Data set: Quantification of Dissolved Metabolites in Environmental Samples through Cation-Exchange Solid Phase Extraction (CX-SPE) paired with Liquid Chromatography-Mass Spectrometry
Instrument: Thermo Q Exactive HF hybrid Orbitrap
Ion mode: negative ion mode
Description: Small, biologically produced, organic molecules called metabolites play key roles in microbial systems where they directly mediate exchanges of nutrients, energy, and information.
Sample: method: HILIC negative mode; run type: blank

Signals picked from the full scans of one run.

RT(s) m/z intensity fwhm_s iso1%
699 92.032 5.4e4 133 -
699 224.094 5.2e4 8 -
699 151.062 4.6e4 23 -
699 117.045 4.5e4 31 -
699 137.046 4.3e4 13 -
699 155.035 4.3e4 7 -
699 129.018 4.2e4 26 -
699 297.154 4.0e4 20 -
700 115.075 1.5e5 123 -
702 132.020 4.1e4 18 -
703 322.887 8.7e4 75 -
703 191.057 7.1e4 29 -
704 234.008 5.4e4 13 -
704 215.010 4.6e4 153 -
704 195.030 4.3e4 19 -
704 95.984 4.3e4 26 -
704 92.927 4.1e4 31 -
705 146.045 8.5e4 18 -
705 217.072 4.8e4 15 -
705 151.051 4.0e4 10 -
706 196.063 5.3e4 6 -
708 119.946 6.2e4 29 -
708 267.073 5.1e4 14 -
709 80.011 2.7e5 926 -
710 227.058 6.7e4 5 -
710 377.086 5.2e4 15 -
710 118.951 4.1e4 28 -
711 341.109 2.2e5 14 -
711 155.035 4.7e4 5 -
711 126.030 4.1e4 14 -
712 61.002 2.1e5 3 -
712 167.053 4.7e4 31 -
714 139.006 1.6e5 8 -
714 180.926 4.1e4 26 -
715 207.992 6.7e4 7 -
715 61.027 5.9e4 11 -
716 124.001 5.8e4 76 -
716 230.105 5.6e4 25 -
716 78.958 4.1e4 47 -
717 116.928 1.7e5 119 -
717 61.006 3.9e4 24 -
718 98.966 4.2e4 111 -
719 61.116 1.5e5 9 -
719 350.870 5.0e4 19 -
721 329.125 5.5e4 39 -
721 131.082 4.3e4 14 -
722 132.029 2.0e5 16 -
722 94.963 4.3e4 9 -
722 235.122 4.2e4 50 -
723 123.901 1.9e5 476 -
723 114.935 1.2e5 19 -
723 230.021 1.2e5 12 -
726 114.004 1.9e5 12 -
726 92.050 1.6e5 216 -
726 184.020 7.9e4 13 -
726 212.131 7.5e4 94 -
726 61.005 6.0e4 8 -
727 61.996 3.0e5 6 -
727 132.867 2.4e5 15 -
727 95.951 1.2e5 8 -
727 285.937 1.1e5 10 -
727 363.914 7.3e4 9 -
727 248.904 6.5e4 13 -
727 239.917 6.4e4 7 -
727 227.089 5.9e4 15 -
727 142.939 5.9e4 11 -
727 231.013 5.7e4 10 -
727 323.059 4.6e4 6 -
728 79.956 3.1e5 13 -
728 246.932 2.2e5 8 -
728 82.960 1.0e5 13 -
728 173.945 5.4e4 10 -
728 195.953 5.1e4 10 -
728 61.010 3.9e4 8 -
729 196.948 2.1e5 12 -
729 134.864 1.6e5 14 -
729 61.116 1.4e5 21 -
729 141.000 1.3e5 25 -
729 226.998 9.6e4 14 -
729 208.911 8.8e4 11 -
729 113.974 6.2e4 10 -
729 172.070 4.2e4 40 -
729 102.946 4.0e4 11 -
729 88.039 3.9e4 16 -
730 136.862 8.4e4 15 -
730 133.952 7.2e4 12 -
730 227.092 6.5e4 14 -
730 112.969 4.8e4 11 -
731 61.027 6.8e4 25 -
732 135.056 8.0e4 26 -
732 218.105 3.9e4 31 -
734 181.014 9.8e4 17 -
734 216.981 5.9e4 24 -
734 115.014 4.2e4 16 -
735 90.009 2.1e5 22 -
735 147.067 1.9e5 35 -
735 172.062 1.5e5 23 -
735 144.056 1.5e5 25 -
735 116.024 1.2e5 21 -
735 202.073 1.1e5 22 -
735 201.078 9.4e4 22 -
735 174.067 7.9e4 11 -
735 119.061 7.5e4 38 -
735 191.094 6.7e4 14 -
735 158.046 6.6e4 30 -
735 174.078 6.1e4 34 -
735 241.085 4.9e4 24 -
735 230.105 4.9e4 30 -
735 154.061 4.9e4 25 -
735 164.065 4.5e4 20 -
735 256.086 4.3e4 26 -
735 217.073 4.2e4 30 -
735 218.068 3.9e4 7 -
736 107.043 2.7e5 37 -
736 199.018 1.5e5 11 -
736 190.073 1.3e5 25 -
736 160.051 1.1e5 34 -
736 89.013 8.2e4 26 -
736 69.008 7.8e4 14 -
736 146.054 7.2e4 21 -
736 203.093 6.8e4 29 -
736 155.035 5.5e4 27 -
736 200.057 5.3e4 14 -
736 199.062 4.8e4 20 -
736 151.051 4.7e4 17 -
736 122.071 3.9e4 68 -
737 114.935 1.1e5 14 -
737 159.030 7.7e4 16 -
737 237.090 5.0e4 31 -
737 211.074 4.3e4 43 -
738 122.035 2.2e5 5 -
738 228.089 7.6e4 24 -
738 205.073 5.5e4 26 -
738 94.004 5.4e4 15 -
738 157.011 5.2e4 9 -
738 182.047 4.7e4 14 -
738 137.046 4.3e4 29 -
738 113.023 4.6e4 59 -
740 115.039 8.7e4 177 -
740 178.062 5.7e4 28 -
740 180.926 5.2e4 125 -
740 141.030 4.4e4 6 -
740 80.974 4.1e4 14 -
742 61.001 2.7e5 6 -
742 189.040 5.5e4 40 -
742 162.030 4.2e4 39 -
742 94.963 4.2e4 6 -
743 117.045 4.8e4 28 -
743 132.020 4.1e4 29 -
743 560.876 4.0e4 19 -
743 139.006 1.4e5 70 -
743 158.035 5.3e4 20 -
743 255.100 4.9e4 32 -
743 245.972 4.9e4 15 -
743 227.090 4.8e4 20 -
743 139.937 4.6e4 42 -
743 242.105 4.0e4 26 -
743 229.084 3.9e4 21 -
744 125.899 7.3e4 42 -
745 151.062 6.6e4 25 -
745 76.003 5.2e4 61 -
746 227.002 6.0e4 6 -
747 242.997 7.6e4 14 -
747 120.994 6.2e4 8 -
747 166.014 5.7e4 16 -
748 61.116 1.9e5 15 -
748 212.017 7.5e4 32 -
749 428.851 5.3e4 24 -
750 61.997 2.8e5 5 -
751 61.017 9.9e4 11 -
751 101.980 4.3e4 24 -
752 122.035 2.5e5 14 -
752 177.040 9.0e4 39 -
752 76.987 5.2e4 12 -
753 66.009 1.9e5 12 -
754 141.000 1.4e5 20 -
754 176.057 4.1e4 54 -
756 116.928 2.1e5 9 -
757 122.035 2.6e5 8 -
758 416.146 2.5e5 10 -
758 227.086 5.7e4 22 -
758 503.078 4.9e4 14 -
759 391.124 1.2e5 9 -
759 397.114 9.3e4 11 -
759 388.123 6.5e4 14 -
759 129.018 5.6e4 23 -
759 374.128 4.1e4 13 -
761 355.154 8.8e4 12 -
761 399.155 4.7e4 9 -
762 375.132 3.0e5 12 -
762 102.027 1.0e5 12 -
762 114.935 9.9e4 18 -
762 481.096 7.7e4 14 -
762 149.054 4.2e4 7 -
763 120.037 1.3e5 11 -
763 351.143 3.9e4 12 -
764 143.026 5.5e4 8 -
765 122.035 1.6e5 4 -
765 192.998 9.0e4 14 -
765 205.504 5.6e4 17 -
